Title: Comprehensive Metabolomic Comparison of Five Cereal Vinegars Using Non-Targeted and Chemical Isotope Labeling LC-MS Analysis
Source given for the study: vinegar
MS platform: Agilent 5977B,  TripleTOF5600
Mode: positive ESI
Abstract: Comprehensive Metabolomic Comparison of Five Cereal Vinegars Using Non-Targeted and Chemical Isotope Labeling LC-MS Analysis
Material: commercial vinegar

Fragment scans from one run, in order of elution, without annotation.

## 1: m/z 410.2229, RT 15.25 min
374.2151: I = 0.35
297.1383: I = 1.00
280.0922: I = 0.22
260.0936: I = 0.22
258.0866: I = 0.29
248.1740: I = 0.28
245.0833: I = 0.56
244.1056: I = 0.42
147.0456: I = 0.22
142.0530: I = 0.32

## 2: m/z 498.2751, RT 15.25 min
498.2713: I = 0.52
480.2430: I = 0.26
383.2131: I = 1.00
296.1593: I = 0.18
270.1215: I = 0.97
185.1056: I = 0.16
159.0989: I = 0.18
158.0978: I = 0.33
156.0797: I = 0.23
116.0726: I = 0.18

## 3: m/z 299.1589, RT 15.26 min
267.0251: I = 0.31
253.1582: I = 0.23
253.1003: I = 0.38
250.9771: I = 0.60
209.0315: I = 0.41
207.0148: I = 0.21
154.0885: I = 1.00
154.0754: I = 0.47
116.0713: I = 0.28
100.0413: I = 0.48

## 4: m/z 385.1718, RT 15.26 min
385.1698: I = 1.00
339.1214: I = 0.06
271.0993: I = 0.05
265.1218: I = 0.06
256.1020: I = 0.05
238.1046: I = 0.35
220.1017: I = 0.07
199.0277: I = 0.04
188.0675: I = 0.08
139.0336: I = 0.10

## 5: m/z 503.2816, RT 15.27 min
503.2801: I = 1.00
485.2336: I = 0.06
485.1732: I = 0.09
439.1799: I = 0.04
406.2198: I = 0.18
309.1591: I = 0.04
286.0338: I = 0.05
263.1770: I = 0.05
235.1067: I = 0.08
134.0980: I = 0.04

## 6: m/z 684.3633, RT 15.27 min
684.3547: I = 1.00
666.2743: I = 0.03
666.2488: I = 0.03
666.1923: I = 0.06
429.0901: I = 0.11
390.2168: I = 0.03
355.0562: I = 0.04
341.0218: I = 0.08
267.0055: I = 0.03
221.0793: I = 0.03

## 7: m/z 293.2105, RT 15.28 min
275.1927: I = 0.87
275.1411: I = 0.43
251.0892: I = 0.62
205.0878: I = 0.38
189.0769: I = 0.72
181.1027: I = 0.53
108.0779: I = 0.41
91.0573: I = 1.00
79.0557: I = 0.58
53.0443: I = 0.57

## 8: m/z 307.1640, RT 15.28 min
261.1210: I = 0.10
200.1072: I = 0.08
166.0873: I = 0.27
149.0631: I = 0.06
120.0829: I = 1.00
114.0913: I = 0.20
103.0562: I = 0.22
86.0989: I = 0.09
84.0814: I = 0.06
69.0742: I = 0.11

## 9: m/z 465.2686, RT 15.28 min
447.1792: I = 0.17
352.1887: I = 0.06
352.1555: I = 0.15
322.1786: I = 0.22
295.1513: I = 0.13
290.1539: I = 0.07
241.1532: I = 1.00
237.0104: I = 0.07
144.1022: I = 0.62
70.0679: I = 0.41

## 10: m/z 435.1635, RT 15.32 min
417.1612: I = 1.00
372.1078: I = 0.18
339.1260: I = 0.14
279.0998: I = 0.12
245.0817: I = 0.20
233.0860: I = 0.48
219.0816: I = 0.25
181.0478: I = 0.77
173.0589: I = 0.12
167.0723: I = 0.50

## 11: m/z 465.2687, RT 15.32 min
465.2642: I = 0.62
366.1990: I = 0.19
352.1768: I = 0.16
267.0897: I = 0.06
241.1525: I = 1.00
193.1271: I = 0.11
193.0810: I = 0.07
144.1011: I = 0.31
86.0987: I = 0.12
70.0671: I = 0.17

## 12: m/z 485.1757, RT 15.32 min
387.1883: I = 0.24
375.0893: I = 0.95
323.1212: I = 0.44
310.0370: I = 0.43
279.1422: I = 0.82
264.0929: I = 1.00
241.1560: I = 0.57
197.1289: I = 0.35
177.0528: I = 0.33
164.0651: I = 0.32

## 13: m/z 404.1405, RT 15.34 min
368.1505: I = 0.29
359.0980: I = 0.38
356.1212: I = 1.00
341.0936: I = 0.37
324.0808: I = 0.31
309.1675: I = 0.27
282.0831: I = 0.24
264.0643: I = 0.32
168.0739: I = 0.48
167.0714: I = 0.86

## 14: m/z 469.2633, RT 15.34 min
469.2578: I = 0.16
451.1602: I = 0.14
298.1728: I = 0.12
241.1620: I = 0.17
167.0831: I = 0.12
150.0521: I = 0.16
144.1023: I = 1.00
86.0977: I = 0.35
72.0819: I = 0.11
70.0668: I = 0.20

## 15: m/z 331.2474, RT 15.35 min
285.1140: I = 0.41
253.0830: I = 0.88
225.0906: I = 0.68
221.0570: I = 0.44
210.0668: I = 0.49
193.0642: I = 0.46
181.0642: I = 0.70
165.0693: I = 1.00
153.0688: I = 0.57
152.0594: I = 0.41

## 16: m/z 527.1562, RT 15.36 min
527.1492: I = 1.00
365.1577: I = 0.04
302.0768: I = 0.41
248.0583: I = 0.07
247.0530: I = 0.03
231.0658: I = 0.02
214.1223: I = 0.03
155.0765: I = 0.02

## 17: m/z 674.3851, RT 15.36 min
674.3780: I = 1.00
515.3218: I = 0.05
447.1405: I = 0.05
385.1928: I = 0.05
369.2182: I = 0.03
330.1441: I = 0.03
245.1261: I = 0.16
217.1354: I = 0.03
217.1209: I = 0.12
70.0677: I = 0.07

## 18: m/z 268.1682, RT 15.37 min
268.1702: I = 0.43
198.0958: I = 1.00
180.0847: I = 0.16
170.0934: I = 0.19
166.0941: I = 0.08
156.0836: I = 0.07
154.0658: I = 0.18
152.0615: I = 0.09
128.0620: I = 0.07
99.0472: I = 0.06

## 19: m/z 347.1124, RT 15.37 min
329.1110: I = 0.57
301.1154: I = 0.48
259.0928: I = 1.00
244.1352: I = 0.21
241.0918: I = 0.28
227.0654: I = 0.32
199.0744: I = 0.39
185.0648: I = 0.18
184.0485: I = 0.23
171.0817: I = 0.26

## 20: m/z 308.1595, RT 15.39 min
290.1567: I = 0.08
262.1531: I = 1.00
233.1165: I = 0.17
205.0717: I = 0.10
193.0935: I = 0.51
177.0584: I = 0.14
165.1000: I = 0.46
150.0786: I = 0.12
137.1072: I = 0.18
136.0649: I = 0.16

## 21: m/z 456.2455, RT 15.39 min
375.1781: I = 0.51
306.0973: I = 0.46
268.0893: I = 1.00
263.1820: I = 0.92
259.1169: I = 0.28
227.1077: I = 0.39
217.0752: I = 0.26
96.0484: I = 0.43
86.0947: I = 0.32
70.0680: I = 0.66

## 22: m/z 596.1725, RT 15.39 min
578.1587: I = 0.13
515.1467: I = 0.57
515.1198: I = 1.00
497.1206: I = 0.38
483.1003: I = 0.15
482.1206: I = 0.20
419.0780: I = 0.19
409.0987: I = 0.11
291.0575: I = 0.14
213.1168: I = 0.21

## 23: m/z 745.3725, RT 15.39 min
745.3682: I = 0.40
728.3188: I = 0.08
727.2493: I = 0.16
570.1561: I = 0.07
467.2465: I = 0.13
439.2510: I = 0.06
354.1593: I = 0.06
279.1305: I = 1.00
241.0667: I = 0.06
70.0701: I = 0.07

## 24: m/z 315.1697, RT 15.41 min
315.1695: I = 0.82
228.0985: I = 0.08
224.1129: I = 0.07
190.1216: I = 1.00
181.0963: I = 0.08
172.1112: I = 0.11
153.0995: I = 0.33
131.0506: I = 0.17
119.0750: I = 0.22
70.0669: I = 0.10

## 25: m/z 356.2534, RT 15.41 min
310.1613: I = 0.21
239.1445: I = 0.18
197.1281: I = 0.82
169.1301: I = 0.83
163.0832: I = 0.15
161.1014: I = 0.15
160.1287: I = 0.30
144.1051: I = 0.56
86.0973: I = 0.18
70.0669: I = 1.00

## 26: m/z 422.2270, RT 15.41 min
404.2012: I = 1.00
378.1428: I = 0.50
365.2019: I = 0.49
319.1911: I = 0.79
309.1243: I = 0.58
244.0892: I = 0.80
211.1432: I = 0.64
168.1368: I = 0.50
96.0462: I = 0.54
86.0981: I = 0.56

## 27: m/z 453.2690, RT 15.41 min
453.2658: I = 0.36
435.1944: I = 0.07
322.1714: I = 0.06
303.1109: I = 0.06
229.1502: I = 1.00
197.1287: I = 0.24
183.1414: I = 0.07
144.1016: I = 0.10
86.0998: I = 0.12
70.0670: I = 0.35

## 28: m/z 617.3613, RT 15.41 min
573.1947: I = 0.33
452.2923: I = 0.29
452.2671: I = 0.44
310.2101: I = 1.00
250.1007: I = 0.22
245.1264: I = 0.22
211.1494: I = 0.47
186.0850: I = 0.19
183.1475: I = 0.37
86.0934: I = 0.29

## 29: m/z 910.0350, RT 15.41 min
902.0535: I = 0.27
901.9653: I = 0.14
901.5276: I = 1.00
901.4803: I = 0.37
892.2379: I = 0.14
831.4233: I = 0.25
709.4283: I = 0.12
555.2945: I = 0.24
203.1283: I = 0.16
147.1021: I = 0.29

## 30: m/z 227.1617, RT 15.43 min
227.1616: I = 0.78
195.0011: I = 0.11
157.0837: I = 1.00
156.0828: I = 0.68
154.0690: I = 0.10
152.0624: I = 0.13
135.0903: I = 0.12
130.0677: I = 0.12
129.0648: I = 0.12
127.0586: I = 0.23

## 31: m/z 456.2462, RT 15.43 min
456.2458: I = 1.00
438.1501: I = 0.09
420.2613: I = 0.07
410.1985: I = 0.09
356.0698: I = 0.13
263.1831: I = 0.13
263.1632: I = 0.05
244.1397: I = 0.07
86.0984: I = 0.09
70.0634: I = 0.06

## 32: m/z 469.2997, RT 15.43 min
451.1710: I = 0.63
348.2392: I = 0.22
261.1597: I = 0.29
261.1468: I = 0.39
255.1693: I = 1.00
255.1551: I = 0.38
144.0981: I = 0.29
120.0790: I = 0.26
86.0971: I = 0.30
72.0857: I = 0.23

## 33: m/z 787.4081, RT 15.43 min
787.4058: I = 1.00
769.3578: I = 0.08
723.3251: I = 0.06
690.8772: I = 0.06
442.2006: I = 0.06
406.2245: I = 0.05
385.2483: I = 0.05
327.1598: I = 0.04
299.1754: I = 0.07
272.1880: I = 0.04

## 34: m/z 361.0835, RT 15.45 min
333.0829: I = 0.05
317.1033: I = 0.06
315.0755: I = 1.00
266.1348: I = 0.11
200.1569: I = 0.07
169.0744: I = 0.07
160.1277: I = 0.05
149.0012: I = 0.15
140.0141: I = 0.08
91.0564: I = 0.05

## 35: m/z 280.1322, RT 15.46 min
280.1299: I = 0.23
234.0865: I = 0.12
209.0686: I = 0.11
202.0587: I = 0.25
201.0358: I = 0.18
164.0367: I = 0.11
150.0258: I = 0.92
149.0224: I = 1.00
121.0335: I = 0.16
65.0413: I = 0.12

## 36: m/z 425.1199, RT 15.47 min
407.2610: I = 0.31
273.1772: I = 0.26
261.1587: I = 1.00
166.0778: I = 0.40
86.0935: I = 0.29

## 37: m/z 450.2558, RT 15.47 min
450.2540: I = 1.00
432.1521: I = 0.04
370.2222: I = 0.03
351.2058: I = 0.04
351.1819: I = 0.08
337.0922: I = 0.06
305.1689: I = 0.02
238.1056: I = 0.18
177.0955: I = 0.03
135.0469: I = 0.03

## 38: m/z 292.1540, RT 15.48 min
292.1520: I = 1.00
218.1329: I = 0.15
178.0860: I = 0.83
176.0657: I = 0.05
163.0671: I = 0.06
162.0930: I = 0.08
150.0903: I = 0.18
134.0647: I = 0.08
122.0921: I = 0.08
86.0948: I = 0.04

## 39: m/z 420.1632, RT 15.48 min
315.0850: I = 0.23
301.1115: I = 0.68
269.0810: I = 0.56
219.0633: I = 1.00
187.0716: I = 0.40
175.0755: I = 0.88
173.0583: I = 0.26
167.0703: I = 0.97
160.0504: I = 0.34
159.0407: I = 0.32

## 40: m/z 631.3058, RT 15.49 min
595.1901: I = 0.33
585.1771: I = 0.41
488.2173: I = 0.95
470.1821: I = 0.32
460.2314: I = 0.39
460.2014: I = 0.44
341.1331: I = 0.31
323.1250: I = 0.98
291.1703: I = 0.37
144.1005: I = 1.00

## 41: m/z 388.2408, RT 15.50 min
355.0739: I = 0.50
324.2285: I = 0.21
286.1464: I = 0.20
281.0651: I = 0.18
266.9951: I = 1.00
250.9688: I = 0.31
248.9956: I = 0.21
215.1378: I = 0.23
86.0985: I = 0.29
73.0492: I = 0.40

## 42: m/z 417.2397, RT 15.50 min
417.2400: I = 1.00
399.1595: I = 0.11
387.1358: I = 0.11
300.1637: I = 0.28
267.0346: I = 0.18
234.0932: I = 0.17
177.0465: I = 0.43
140.0649: I = 0.19
112.0751: I = 0.12
86.1007: I = 0.40

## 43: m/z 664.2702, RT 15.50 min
664.2699: I = 1.00
646.2410: I = 0.30
495.2439: I = 0.13
406.2324: I = 0.24
358.1226: I = 0.34

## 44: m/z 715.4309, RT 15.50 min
697.4113: I = 0.73
602.2743: I = 0.53
584.3582: I = 0.60
584.3281: I = 0.67
489.1973: I = 0.75
470.1880: I = 0.50
438.2600: I = 0.52
428.2848: I = 0.51
411.2483: I = 0.56
242.1531: I = 1.00

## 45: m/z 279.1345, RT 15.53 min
201.0443: I = 0.14
149.0226: I = 1.00
121.0266: I = 0.09
93.0360: I = 0.05
65.0403: I = 0.04

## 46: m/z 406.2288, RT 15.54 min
406.2276: I = 1.00
388.1740: I = 0.03
309.1769: I = 0.25
263.1757: I = 0.04
219.1533: I = 0.07
196.1012: I = 0.04
196.0904: I = 0.08
180.0569: I = 0.03
169.0922: I = 0.03
134.0981: I = 0.05

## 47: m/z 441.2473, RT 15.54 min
267.1255: I = 0.13
265.1531: I = 0.51
239.1271: I = 0.12
177.0536: I = 1.00
168.0841: I = 0.09
163.0824: I = 0.10
155.0817: I = 0.07
149.0587: I = 0.17
145.0276: I = 0.35
117.0370: I = 0.13

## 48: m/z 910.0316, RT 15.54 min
910.0349: I = 0.42
902.0456: I = 0.77
901.5343: I = 0.87
901.5007: I = 1.00
745.4081: I = 0.18
664.2014: I = 0.11
555.3006: I = 0.53
409.2072: I = 0.09
147.0984: I = 0.13
131.0651: I = 0.07

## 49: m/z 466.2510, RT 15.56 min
466.2473: I = 1.00
448.2713: I = 0.03
448.2250: I = 0.04
353.1727: I = 0.11
353.1535: I = 0.08
317.1813: I = 0.16
295.1199: I = 0.11
281.1323: I = 0.03
168.1333: I = 0.03
151.0693: I = 0.06

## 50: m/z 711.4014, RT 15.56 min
694.3660: I = 0.23
693.3672: I = 0.27
693.1467: I = 0.14
581.3046: I = 0.31
581.2788: I = 0.39
580.2982: I = 0.17
466.2654: I = 1.00
395.2244: I = 0.80
367.2361: I = 0.15
86.0989: I = 0.20

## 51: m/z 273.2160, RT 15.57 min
199.1763: I = 0.05
160.1335: I = 0.43
148.0792: I = 0.04
95.0166: I = 0.07
86.0979: I = 1.00
72.0801: I = 0.05
69.0764: I = 0.05

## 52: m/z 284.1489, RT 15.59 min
284.1505: I = 0.20
266.1357: I = 0.28
238.1421: I = 0.74
220.1311: I = 0.67
192.1362: I = 1.00
182.0818: I = 0.21
178.0934: I = 0.14
164.0714: I = 0.23
150.0815: I = 0.19
108.0846: I = 0.15

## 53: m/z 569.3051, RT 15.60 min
569.2988: I = 1.00
454.2458: I = 0.43
410.2155: I = 0.05
341.1608: I = 0.44
313.1566: I = 0.07
307.1042: I = 0.06
235.1024: I = 0.10
185.1064: I = 0.17
158.0955: I = 0.09
86.0961: I = 0.07

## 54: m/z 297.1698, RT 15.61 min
281.0481: I = 1.00
279.1517: I = 0.17
265.0166: I = 0.70
251.1352: I = 0.18
248.9861: I = 0.96
207.0290: I = 0.22
205.0157: I = 0.28
191.0032: I = 0.44
179.0036: I = 0.12
138.0552: I = 0.15

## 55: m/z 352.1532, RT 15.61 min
334.2339: I = 0.70
316.2198: I = 1.00
298.2131: I = 0.11
289.1284: I = 0.18
214.1038: I = 0.06
202.0876: I = 0.12
174.0598: I = 0.13
137.0617: I = 0.07
70.0695: I = 0.09

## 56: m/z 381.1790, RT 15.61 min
364.1560: I = 0.33
363.2061: I = 0.10
308.1585: I = 1.00
295.1006: I = 0.19
293.1383: I = 0.26
292.1394: I = 0.12
278.1077: I = 0.20
151.0757: I = 0.32
119.0464: I = 0.13
91.0586: I = 0.15

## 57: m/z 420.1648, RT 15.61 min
420.1642: I = 0.22
355.1199: I = 1.00
323.0913: I = 0.24
315.0782: I = 0.19
295.0950: I = 0.28
262.0603: I = 0.23
253.0891: I = 0.13
219.0718: I = 0.16
201.0531: I = 0.27
149.0206: I = 0.18

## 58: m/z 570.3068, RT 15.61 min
552.2121: I = 0.61
455.2402: I = 0.61
367.2048: I = 0.40
360.1844: I = 0.49
345.0978: I = 0.57
342.1586: I = 0.72
341.1554: I = 1.00
324.1266: I = 0.46
197.1230: I = 0.54
185.1035: I = 0.56

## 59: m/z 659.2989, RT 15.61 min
613.2070: I = 0.11
613.1301: I = 0.11
516.2031: I = 0.72
488.1995: I = 0.19
399.1620: I = 0.23
369.1365: I = 1.00
345.1699: I = 0.11
240.0976: I = 0.44
195.0894: I = 0.10
144.1007: I = 0.24

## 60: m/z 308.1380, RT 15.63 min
264.1536: I = 0.90
247.1143: I = 0.45
196.1084: I = 0.73
184.1105: I = 1.00
182.0969: I = 0.33
181.0875: I = 0.43
180.0780: I = 0.41
170.0968: I = 0.43
167.0744: I = 0.53
128.0607: I = 0.34

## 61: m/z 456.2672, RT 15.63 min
438.1907: I = 0.54
343.1539: I = 0.64
295.1999: I = 0.59
267.1751: I = 0.99
228.1258: I = 0.98
200.1254: I = 0.73
144.1040: I = 0.72
120.0830: I = 0.57
116.0686: I = 0.70
86.0969: I = 1.00

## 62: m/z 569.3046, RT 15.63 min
569.2964: I = 1.00
454.2534: I = 0.48
454.2327: I = 0.15
341.1626: I = 0.79
230.1323: I = 0.21
229.1569: I = 0.17
185.1035: I = 0.44
168.0779: I = 0.17
158.1005: I = 0.12
156.0773: I = 0.13

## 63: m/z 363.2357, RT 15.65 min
327.2069: I = 0.29
317.1670: I = 0.66
317.0821: I = 0.28
303.2570: I = 0.28
292.2005: I = 1.00
257.0729: I = 0.26
216.1478: I = 0.23
208.0920: I = 0.31
204.1330: I = 0.30
155.0757: I = 0.26

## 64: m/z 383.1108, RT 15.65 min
347.1601: I = 0.27
336.0591: I = 0.26
323.1436: I = 0.29
323.1296: I = 0.48
308.0670: I = 1.00
290.0617: I = 0.55
209.0577: I = 0.36
205.0586: I = 0.31
181.0629: I = 0.38
120.0816: I = 0.35

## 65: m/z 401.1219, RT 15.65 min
383.1108: I = 0.26
351.0797: I = 1.00
336.0610: I = 0.27
308.0674: I = 0.28
290.0530: I = 0.28
263.0670: I = 0.11
262.0619: I = 0.27
260.0491: I = 0.11
234.0722: I = 0.12
205.0624: I = 0.09

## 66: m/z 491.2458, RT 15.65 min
491.2454: I = 1.00
473.2205: I = 0.08
447.2354: I = 0.06
445.1730: I = 0.02
366.1642: I = 0.04
299.1423: I = 0.03
297.1319: I = 0.03
282.0689: I = 0.03
233.1029: I = 0.06
213.1535: I = 0.03

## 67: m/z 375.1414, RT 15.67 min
325.1089: I = 1.00
315.1301: I = 0.53
314.1135: I = 0.89
300.0913: I = 0.51
299.0938: I = 0.80
297.1111: I = 0.83
293.0780: I = 0.70
251.0732: I = 0.65
176.0562: I = 0.52
107.0476: I = 0.52

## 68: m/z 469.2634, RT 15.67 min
451.1485: I = 0.07
261.1485: I = 0.08
257.1851: I = 0.20
241.1440: I = 0.08
239.1141: I = 0.13
214.0874: I = 0.10
166.0878: I = 0.13
144.1006: I = 1.00
86.0997: I = 0.20
70.0681: I = 0.33

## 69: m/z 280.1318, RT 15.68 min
209.0596: I = 0.17
202.0550: I = 0.13
201.0500: I = 0.24
150.9744: I = 0.15
150.0538: I = 0.19
150.0277: I = 0.97
149.0236: I = 1.00
121.0323: I = 0.18
91.0546: I = 0.13
57.0736: I = 0.09

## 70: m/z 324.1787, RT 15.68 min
306.2025: I = 1.00
288.1967: I = 0.35
288.1796: I = 0.09
260.2013: I = 0.09
252.1143: I = 0.23
165.1150: I = 0.09
162.0953: I = 0.15
148.0748: I = 0.13
147.0786: I = 0.15
122.0654: I = 0.09

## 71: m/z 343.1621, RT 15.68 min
343.1660: I = 1.00
285.1229: I = 0.29
253.1082: I = 0.21
230.0865: I = 0.20
201.0587: I = 0.37
199.1183: I = 0.18
177.0753: I = 0.23
137.0591: I = 0.20
137.0426: I = 0.20
65.0442: I = 0.21

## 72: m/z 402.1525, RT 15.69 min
361.0740: I = 0.09
333.1035: I = 0.10
315.0766: I = 0.58
261.0722: I = 0.35
229.0465: I = 0.19
217.0825: I = 1.00
202.0602: I = 0.11
171.0410: I = 0.09
157.0643: I = 0.09
156.0556: I = 0.22

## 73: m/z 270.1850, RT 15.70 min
270.1852: I = 1.00
252.1000: I = 0.15
200.1110: I = 0.28
184.0729: I = 0.14
170.0901: I = 0.12
168.0752: I = 0.12
167.0759: I = 0.09
158.1014: I = 0.08
156.0801: I = 0.45
128.0676: I = 0.09

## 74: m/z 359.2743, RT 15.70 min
301.1264: I = 0.18
299.1350: I = 0.13
261.1635: I = 0.25
228.1032: I = 0.15
200.1742: I = 0.14
200.1276: I = 1.00
182.1194: I = 0.32
137.0641: I = 0.15
132.0620: I = 0.35
86.0978: I = 0.58

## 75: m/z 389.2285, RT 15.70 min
356.0726: I = 1.00
343.1618: I = 0.25
287.0612: I = 0.13
282.0602: I = 0.30
276.1581: I = 0.13
268.0046: I = 0.19
267.9926: I = 0.16
267.0052: I = 0.14
258.0775: I = 0.13
251.9733: I = 0.19

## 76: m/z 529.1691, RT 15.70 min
511.1878: I = 0.18
483.1593: I = 0.35
440.1512: I = 1.00
440.1381: I = 0.33
430.1459: I = 0.33
425.1205: I = 0.16
398.2074: I = 0.32
308.1266: I = 0.28
168.0835: I = 0.05
84.0847: I = 0.07

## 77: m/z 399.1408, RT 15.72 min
399.1400: I = 1.00
353.1483: I = 0.09
353.1231: I = 0.06
345.1058: I = 0.03
335.1480: I = 0.18
299.1120: I = 0.11
239.1163: I = 0.05
136.0814: I = 0.09
131.0548: I = 0.04
111.0421: I = 0.07

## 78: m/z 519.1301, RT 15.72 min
415.0375: I = 1.00
404.2266: I = 0.56
341.0215: I = 0.52
287.1426: I = 0.48
281.0471: I = 0.53
265.0170: I = 0.57
263.1300: I = 0.51
257.1606: I = 0.51
147.0679: I = 0.43
116.0723: I = 0.60

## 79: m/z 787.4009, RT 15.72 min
787.4119: I = 1.00
769.3789: I = 0.13
747.3090: I = 0.12
650.2148: I = 0.08
464.2364: I = 0.07
436.2335: I = 0.10
402.1367: I = 0.09
194.0865: I = 0.02
70.0649: I = 0.04

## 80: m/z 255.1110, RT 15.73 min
219.1292: I = 0.10
209.0721: I = 0.33
199.0875: I = 0.12
181.0741: I = 1.00
179.0622: I = 0.14
165.0295: I = 0.11
154.0619: I = 0.46
153.0503: I = 0.11
139.0548: I = 0.08
127.0548: I = 0.16

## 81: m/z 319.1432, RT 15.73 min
284.1853: I = 0.11
245.1606: I = 0.10
169.0752: I = 1.00
151.0753: I = 0.37
137.0575: I = 0.10
130.0701: I = 0.07
120.0837: I = 0.09
93.0332: I = 0.08
91.0567: I = 0.05
91.0503: I = 0.06

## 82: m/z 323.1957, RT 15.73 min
323.2000: I = 1.00
277.1973: I = 0.16
249.0808: I = 0.08
220.1502: I = 0.10
220.1391: I = 0.11
205.0179: I = 0.10
159.0113: I = 0.33
132.1016: I = 0.09
96.0448: I = 0.19
86.0982: I = 0.12

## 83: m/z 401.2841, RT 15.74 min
401.2870: I = 1.00
383.1445: I = 0.19
355.1334: I = 0.12
321.1316: I = 0.09
265.1386: I = 0.08
254.0993: I = 0.13
181.0525: I = 0.09
175.0838: I = 0.07
156.0844: I = 0.08
86.0984: I = 0.09

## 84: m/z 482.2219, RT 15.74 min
464.2044: I = 0.95
437.1447: I = 0.43
419.1517: I = 0.42
385.1746: I = 1.00
339.1859: I = 0.88
339.1696: I = 0.38
286.0988: I = 0.46
221.0743: I = 0.30
167.0686: I = 0.35
70.0687: I = 0.65

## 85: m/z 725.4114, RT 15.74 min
725.4106: I = 0.81
723.1103: I = 0.30
707.3980: I = 0.30
707.2610: I = 1.00
605.2233: I = 0.28
565.3365: I = 0.45
452.2408: I = 0.64
358.1183: I = 0.28
339.1677: I = 0.45
282.1337: I = 0.41

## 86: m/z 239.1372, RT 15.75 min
195.1507: I = 0.33
195.1378: I = 0.18
180.1210: I = 0.11
166.1069: I = 0.70
165.1005: I = 0.26
151.0881: I = 1.00
123.0897: I = 0.12
121.0633: I = 0.12
103.0550: I = 0.15
70.0684: I = 0.10

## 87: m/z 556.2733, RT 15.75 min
556.2670: I = 0.98
538.3221: I = 0.37
538.2370: I = 0.52
441.2320: I = 0.31
441.2057: I = 0.64
328.1300: I = 1.00
229.1566: I = 0.19
171.0932: I = 0.50
144.0802: I = 0.50
86.1008: I = 0.27

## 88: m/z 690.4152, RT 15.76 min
690.4248: I = 1.00
525.3514: I = 0.18
525.3337: I = 0.22
412.2553: I = 0.39
390.2085: I = 0.15
384.2587: I = 0.35
299.1737: I = 0.30
271.1717: I = 0.29
267.2512: I = 0.09
227.1721: I = 0.13

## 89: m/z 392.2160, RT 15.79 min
374.2368: I = 0.17
327.1187: I = 0.28
293.2100: I = 0.15
279.1822: I = 0.15
279.1645: I = 0.22
166.0859: I = 0.30
150.0247: I = 0.61
149.0207: I = 0.99
120.0829: I = 0.31
86.0967: I = 1.00

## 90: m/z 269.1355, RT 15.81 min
199.1571: I = 0.13
199.0964: I = 1.00
198.0968: I = 0.45
181.0752: I = 0.13
171.1027: I = 0.39
170.1034: I = 0.12
156.0747: I = 0.44
155.0730: I = 0.32
154.0719: I = 0.21
129.0657: I = 0.22

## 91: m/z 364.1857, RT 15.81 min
346.2141: I = 0.60
346.1608: I = 0.27
336.2118: I = 0.20
336.1976: I = 0.46
336.1807: I = 0.66
290.1934: I = 0.37
177.0966: I = 0.22
134.0990: I = 1.00
130.0870: I = 0.25
120.0790: I = 0.35

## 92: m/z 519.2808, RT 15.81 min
519.2853: I = 0.38
501.2720: I = 0.45
371.1582: I = 0.51
281.0480: I = 1.00
263.1294: I = 0.32
257.1533: I = 0.53
251.0904: I = 0.42
239.1404: I = 0.72
182.1250: I = 0.36
147.0626: I = 0.32

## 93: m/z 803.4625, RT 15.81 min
803.4625: I = 1.00
638.4076: I = 0.04
638.3809: I = 0.13
593.3294: I = 0.04
525.2974: I = 0.11
507.2976: I = 0.07
497.3089: I = 0.04
428.2485: I = 0.04
211.1432: I = 0.04
183.1501: I = 0.07

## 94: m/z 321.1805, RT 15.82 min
321.1821: I = 0.09
166.0830: I = 0.46
156.1073: I = 0.12
156.0982: I = 0.08
149.0694: I = 0.09
128.1076: I = 0.86
120.0825: I = 1.00
103.0567: I = 0.07
86.0984: I = 0.93
69.0738: I = 0.14

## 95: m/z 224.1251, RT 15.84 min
208.0299: I = 0.72
207.0215: I = 0.07
191.9984: I = 1.00
190.9952: I = 0.11
189.9882: I = 0.09
176.9780: I = 0.19
165.9815: I = 0.29
163.9714: I = 0.12
133.0119: I = 0.07
119.0005: I = 0.07

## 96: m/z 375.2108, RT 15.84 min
327.1251: I = 0.13
241.0907: I = 0.15
200.1655: I = 1.00
195.1110: I = 0.17
188.1234: I = 0.17
167.0777: I = 0.13
148.0581: I = 0.16
120.0775: I = 0.19
86.0980: I = 0.40
69.0687: I = 0.12

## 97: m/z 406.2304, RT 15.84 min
406.2271: I = 1.00
371.1120: I = 0.21
311.0864: I = 0.11
309.1779: I = 0.46
293.1544: I = 0.04
263.1744: I = 0.08
196.0947: I = 0.10
150.0659: I = 0.04
149.0579: I = 0.05
120.0833: I = 0.04

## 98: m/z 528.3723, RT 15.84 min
397.2786: I = 0.47
381.1256: I = 0.14
316.0871: I = 0.17
296.0709: I = 0.16
284.1909: I = 1.00
227.1683: I = 0.36
226.1060: I = 0.14
199.1805: I = 0.33
171.1100: I = 0.19
86.0973: I = 0.25

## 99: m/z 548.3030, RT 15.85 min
548.3038: I = 1.00
531.2625: I = 0.10
530.1880: I = 0.08
512.1483: I = 0.10
504.3005: I = 0.11
435.2258: I = 0.56
435.2065: I = 0.27
417.2077: I = 0.05
320.1093: I = 0.08
256.0455: I = 0.07

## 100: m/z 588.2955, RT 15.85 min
542.2401: I = 0.46
491.2517: I = 0.29
390.1288: I = 0.39
374.1262: I = 0.38
314.1530: I = 0.47
292.0934: I = 0.34
257.0819: I = 0.32
229.1606: I = 0.30
229.1487: I = 1.00
120.0857: I = 0.40
